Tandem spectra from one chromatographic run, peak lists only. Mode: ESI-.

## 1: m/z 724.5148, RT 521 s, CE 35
331.196 [999] 676.694 [886] 225.982 [830] 443.658 [781] 158.975 [768] 98.085 [728].

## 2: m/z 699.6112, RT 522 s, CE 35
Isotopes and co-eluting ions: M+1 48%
653.593 [999] 344.951 [832] 404.053 [790] 281.815 [735] 105.049 [696] 260.260 [650] 132.035 [609] 221.940 [576] 96.076 [552].

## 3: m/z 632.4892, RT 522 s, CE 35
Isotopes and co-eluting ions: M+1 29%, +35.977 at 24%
356.279 [999] 586.489 [57] 265.860 [40].

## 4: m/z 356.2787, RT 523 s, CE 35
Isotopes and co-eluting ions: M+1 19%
356.279 [999] 263.963 [209] 178.015 [198] 174.047 [188] 72.046 [186] 83.090 [186] 236.980 [181] 243.266 [180] 233.890 [179].

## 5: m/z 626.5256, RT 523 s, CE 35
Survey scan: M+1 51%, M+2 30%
580.257 [999] 612.378 [929] 302.376 [840] 523.811 [834] 492.289 [790] 110.958 [757].

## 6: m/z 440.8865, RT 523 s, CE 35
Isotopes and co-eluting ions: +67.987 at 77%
174.955 [999] 304.912 [988] 146.960 [381] 340.846 [60] 310.953 [60] 88.885 [59] 165.950 [57] 135.043 [55].

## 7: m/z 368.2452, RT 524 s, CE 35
324.092 [999] 296.096 [603] 224.076 [559] 199.045 [319] 113.914 [198] 121.867 [191] 226.932 [185] 68.914 [174] 70.964 [170].

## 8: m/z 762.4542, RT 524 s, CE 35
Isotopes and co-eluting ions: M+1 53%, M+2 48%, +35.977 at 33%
665.962 [999] 386.932 [885] 347.743 [763] 142.101 [690] 122.060 [544] 100.119 [402].

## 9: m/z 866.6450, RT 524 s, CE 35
820.583 [999] 866.645 [949] 830.667 [440] 454.139 [202] 674.906 [200] 294.716 [183] 467.795 [175] 494.288 [163] 250.728 [152] 134.848 [118] 105.845 [112] 94.945 [110].

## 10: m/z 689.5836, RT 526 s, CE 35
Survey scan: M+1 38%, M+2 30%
643.583 [999] 553.335 [820] 643.385 [662] 463.285 [547] 412.764 [317] 645.430 [306] 107.132 [293] 140.083 [286] 436.003 [283] 124.959 [276] 145.143 [244].

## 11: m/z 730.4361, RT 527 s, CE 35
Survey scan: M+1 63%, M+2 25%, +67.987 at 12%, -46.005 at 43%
685.438 [999] 553.340 [769] 595.387 [607] 463.291 [549] 462.288 [467] 552.339 [190] 594.385 [109] 448.280 [78] 107.054 [63] 481.300 [58] 569.655 [53] 158.975 [51] 668.247 [48] 124.867 [47] 431.156 [46] 142.967 [45] 244.118 [44] 450.054 [42] 100.933 [41].

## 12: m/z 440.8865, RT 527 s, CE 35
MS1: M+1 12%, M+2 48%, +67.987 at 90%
174.955 [999] 304.912 [809] 146.960 [360] 263.315 [57] 342.335 [55] 241.091 [51] 77.061 [49] 111.873 [45].

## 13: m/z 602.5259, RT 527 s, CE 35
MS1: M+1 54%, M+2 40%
107.127 [999] 524.606 [951] 403.435 [842] 301.688 [838] 128.003 [834] 116.046 [770].

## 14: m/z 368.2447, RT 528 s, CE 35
324.091 [999] 224.076 [816] 296.096 [667] 268.066 [477] 199.044 [442] 236.905 [394] 156.998 [377] 321.921 [363] 125.957 [348] 124.971 [334] 119.989 [326] 275.281 [325] 106.946 [319] 242.737 [319] 154.895 [314] 134.067 [310].

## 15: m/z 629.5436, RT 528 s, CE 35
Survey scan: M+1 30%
111.029 [999] 587.180 [973] 500.273 [967] 159.127 [895] 159.877 [894] 86.888 [868] 225.225 [855].

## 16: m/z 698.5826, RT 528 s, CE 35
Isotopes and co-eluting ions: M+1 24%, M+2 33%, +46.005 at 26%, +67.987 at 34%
698.590 [999] 418.018 [391] 246.773 [380] 160.011 [362] 137.045 [329].

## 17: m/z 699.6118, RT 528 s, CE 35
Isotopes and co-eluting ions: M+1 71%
603.168 [999] 290.933 [965] 164.866 [924] 562.162 [921] 328.291 [908] 107.111 [907] 342.186 [903] 221.002 [891] 581.627 [843] 124.931 [836].

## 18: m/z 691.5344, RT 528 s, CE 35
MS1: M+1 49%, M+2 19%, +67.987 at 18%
646.532 [999] 628.521 [794].

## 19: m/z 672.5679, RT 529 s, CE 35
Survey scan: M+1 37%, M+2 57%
494.310 [999] 672.566 [975] 292.832 [708] 563.806 [584] 359.027 [568] 499.175 [542].

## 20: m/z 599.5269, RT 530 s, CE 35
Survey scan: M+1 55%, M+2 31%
463.272 [999] 553.320 [753] 174.955 [381] 515.845 [365] 233.033 [350] 287.079 [312] 153.022 [310] 97.112 [304] 261.993 [297] 380.677 [292].

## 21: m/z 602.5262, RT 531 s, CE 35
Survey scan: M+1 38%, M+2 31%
602.529 [999] 234.244 [701] 98.129 [683] 590.765 [677] 205.955 [641] 155.955 [635] 340.861 [620] 87.019 [618] 121.140 [606] 186.022 [599] 100.961 [593] 107.124 [583].

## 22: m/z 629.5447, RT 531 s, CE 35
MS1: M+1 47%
276.202 [999] 283.287 [849] 471.992 [776] 350.127 [748] 329.230 [719].

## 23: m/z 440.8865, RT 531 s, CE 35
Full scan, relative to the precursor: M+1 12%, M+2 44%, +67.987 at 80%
174.955 [999] 304.912 [884] 146.960 [339] 256.819 [65].

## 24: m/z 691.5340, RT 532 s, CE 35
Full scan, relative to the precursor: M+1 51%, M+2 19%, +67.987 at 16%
646.531 [999] 628.520 [753].

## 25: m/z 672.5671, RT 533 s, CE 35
672.571 [999] 612.670 [503] 562.902 [483] 660.501 [482] 327.330 [456] 227.875 [454] 460.384 [438] 408.219 [437] 586.278 [432].

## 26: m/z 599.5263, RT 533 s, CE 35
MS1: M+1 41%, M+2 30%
463.272 [999] 153.022 [485] 124.934 [337] 553.323 [305] 458.207 [291] 191.944 [286] 554.340 [284] 216.208 [282] 349.825 [276] 270.122 [271] 107.112 [267] 374.715 [265] 132.993 [259] 96.094 [230].

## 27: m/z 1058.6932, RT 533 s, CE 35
944.700 [999] 620.650 [661] 925.454 [639] 963.755 [637] 112.985 [614] 996.816 [607] 272.980 [601] 1029.651 [597] 1033.055 [596] 503.188 [592] 224.765 [510] 251.791 [480] 147.012 [463] 167.020 [458] 165.982 [451] 127.162 [405].

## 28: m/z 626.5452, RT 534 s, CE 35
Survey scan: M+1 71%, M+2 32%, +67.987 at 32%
173.406 [999] 142.315 [95] 90.879 [91] 219.873 [90] 95.376 [88] 159.486 [87] 116.541 [84] 98.967 [81] 95.829 [78].

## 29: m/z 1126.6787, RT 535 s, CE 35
972.287 [999] 762.854 [953] 592.889 [941] 1033.550 [891] 1120.331 [854] 205.162 [803] 229.803 [746] 284.017 [741] 255.734 [737] 116.966 [645] 120.050 [591] 135.079 [567] 116.073 [521].

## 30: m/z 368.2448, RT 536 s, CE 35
224.076 [999] 324.091 [874] 296.097 [703] 156.998 [354] 338.337 [280] 199.044 [271] 68.980 [264] 154.927 [247] 209.225 [243] 154.975 [232] 124.965 [229].

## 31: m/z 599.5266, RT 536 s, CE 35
463.272 [999] 553.323 [533] 176.821 [342] 234.918 [270] 260.854 [253] 345.065 [251] 247.305 [246] 295.858 [231].

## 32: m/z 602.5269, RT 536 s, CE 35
130.959 [999] 515.463 [996] 598.534 [922] 560.100 [922].

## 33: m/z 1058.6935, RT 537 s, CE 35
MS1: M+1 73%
242.930 [999] 791.078 [918] 944.701 [873] 552.846 [812] 398.302 [779] 182.922 [694] 190.985 [583] 154.087 [548] 108.036 [502] 122.162 [490] 139.999 [486].

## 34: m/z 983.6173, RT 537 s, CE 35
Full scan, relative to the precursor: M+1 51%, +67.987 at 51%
797.650 [999] 893.964 [532] 102.956 [475] 559.397 [459] 723.930 [456] 243.031 [440] 229.255 [423] 292.032 [393] 247.154 [380] 245.733 [361] 124.035 [325] 135.855 [306].

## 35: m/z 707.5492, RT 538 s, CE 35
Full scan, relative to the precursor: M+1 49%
707.555 [999] 116.051 [55] 564.516 [31] 353.273 [29] 590.495 [24] 228.767 [21] 271.088 [21] 228.247 [20] 147.096 [19] 397.389 [19] 120.866 [18] 127.034 [17] 193.158 [17] 359.356 [16] 197.192 [16].

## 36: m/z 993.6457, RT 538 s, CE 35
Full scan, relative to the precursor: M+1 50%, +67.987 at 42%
112.985 [999] 797.651 [934] 180.972 [252] 450.733 [124] 124.842 [123] 220.777 [104] 107.032 [96] 195.911 [92] 183.136 [90] 210.018 [88] 151.911 [73] 102.063 [58] 98.010 [53] 102.942 [53].

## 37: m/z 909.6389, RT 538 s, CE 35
535.199 [999] 96.959 [983] 407.494 [939] 208.128 [908] 789.102 [908] 793.054 [851] 428.323 [844] 378.173 [843] 314.846 [820] 183.846 [729] 139.881 [602] 99.006 [511].

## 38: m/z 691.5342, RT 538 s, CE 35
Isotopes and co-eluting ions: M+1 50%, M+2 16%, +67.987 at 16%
646.531 [999] 628.520 [894] 392.236 [60] 645.529 [43] 628.455 [41].

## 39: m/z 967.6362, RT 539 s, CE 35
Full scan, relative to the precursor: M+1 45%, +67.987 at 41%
112.985 [999] 921.647 [909] 771.635 [562] 813.751 [332] 632.972 [296] 526.134 [296] 170.897 [270] 187.789 [251] 163.999 [224] 124.896 [208] 143.143 [198] 119.052 [185].

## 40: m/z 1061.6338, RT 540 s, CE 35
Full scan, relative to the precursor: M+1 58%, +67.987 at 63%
112.985 [999] 525.399 [384] 645.411 [383] 538.842 [358] 223.878 [356] 756.655 [355] 1009.759 [351] 468.942 [350] 350.849 [337] 629.022 [333] 644.594 [321] 840.532 [318] 352.350 [315] 373.157 [296] 171.833 [236] 133.096 [234] 124.953 [210] 116.934 [184] 115.871 [178].

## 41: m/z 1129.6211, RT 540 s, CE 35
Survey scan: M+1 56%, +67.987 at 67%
664.095 [999] 561.241 [913] 1079.313 [880] 272.208 [863] 112.985 [791] 493.057 [781] 152.147 [643] 111.992 [483].

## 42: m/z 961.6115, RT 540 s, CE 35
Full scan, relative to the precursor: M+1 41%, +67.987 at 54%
174.955 [999] 146.960 [596] 283.016 [237] 557.298 [192] 348.276 [186] 246.850 [170] 505.113 [165] 130.988 [129] 107.857 [119].

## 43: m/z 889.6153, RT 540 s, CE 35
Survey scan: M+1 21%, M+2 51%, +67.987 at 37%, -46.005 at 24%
102.956 [999] 771.633 [825] 581.176 [531] 280.077 [462] 363.097 [445] 234.168 [420] 251.187 [417] 232.998 [416] 128.827 [379] 95.068 [252].

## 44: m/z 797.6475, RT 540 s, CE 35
619.404 [999] 751.503 [422] 488.257 [309] 737.810 [293] 124.906 [269] 364.680 [268] 188.837 [254] 296.232 [252] 163.202 [232] 133.968 [231] 143.118 [229] 100.933 [225] 144.122 [225] 121.861 [181] 124.092 [174] 135.172 [172] 104.104 [155] 94.922 [148] 91.054 [131].

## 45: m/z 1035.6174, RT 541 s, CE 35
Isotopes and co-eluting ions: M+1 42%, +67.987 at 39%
112.985 [999] 248.959 [491] 812.311 [388] 383.000 [300] 228.778 [274] 173.956 [255] 123.157 [204] 114.907 [200].

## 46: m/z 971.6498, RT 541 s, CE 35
173.402 [999] 173.412 [454] 464.861 [91] 293.929 [84] 151.692 [72] 112.117 [62] 126.614 [61] 132.439 [60].

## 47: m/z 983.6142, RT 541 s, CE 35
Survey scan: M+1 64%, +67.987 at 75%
313.025 [999] 445.396 [992] 797.644 [991] 505.014 [895] 692.453 [879] 382.410 [830] 145.837 [734] 201.063 [727] 235.935 [716] 130.824 [622].

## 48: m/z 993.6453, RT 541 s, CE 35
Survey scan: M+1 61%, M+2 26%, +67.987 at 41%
112.985 [999] 797.652 [928] 661.323 [342] 759.468 [294] 566.386 [291] 568.571 [279] 454.057 [265] 336.716 [264] 617.149 [261] 168.032 [243] 289.318 [223] 250.935 [220] 172.213 [216] 101.924 [150].

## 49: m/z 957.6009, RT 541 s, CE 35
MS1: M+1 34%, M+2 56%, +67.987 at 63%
911.643 [999] 779.536 [862] 102.956 [677] 575.841 [563] 294.266 [540] 175.093 [533] 714.131 [527] 442.653 [527] 337.900 [514] 153.099 [499] 139.162 [465] 177.939 [462] 119.123 [411] 128.859 [359] 115.012 [347] 118.870 [344] 96.025 [311].

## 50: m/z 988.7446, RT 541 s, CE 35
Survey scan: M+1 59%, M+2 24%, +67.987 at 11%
988.744 [999] 746.522 [760] 942.783 [153] 174.955 [69] 225.006 [66] 146.960 [34].

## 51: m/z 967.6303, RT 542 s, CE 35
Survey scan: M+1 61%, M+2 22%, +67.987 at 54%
771.636 [999] 112.985 [883] 180.972 [239] 483.779 [160] 926.909 [151] 468.162 [150] 170.175 [140] 159.881 [139] 317.839 [137] 234.818 [135] 139.053 [130] 136.830 [125] 108.950 [95] 113.012 [95] 121.998 [94] 103.041 [77] 96.916 [69].

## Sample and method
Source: Homo sapiens
Acquired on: Obitrap ID-X Tribrid
Time: 834 days post-mortem
Material: tibial bone
Clinical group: deceased body donor
Method: HILIC, negative ESI, metabolomics
Decomposition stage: Skeletonised
Study: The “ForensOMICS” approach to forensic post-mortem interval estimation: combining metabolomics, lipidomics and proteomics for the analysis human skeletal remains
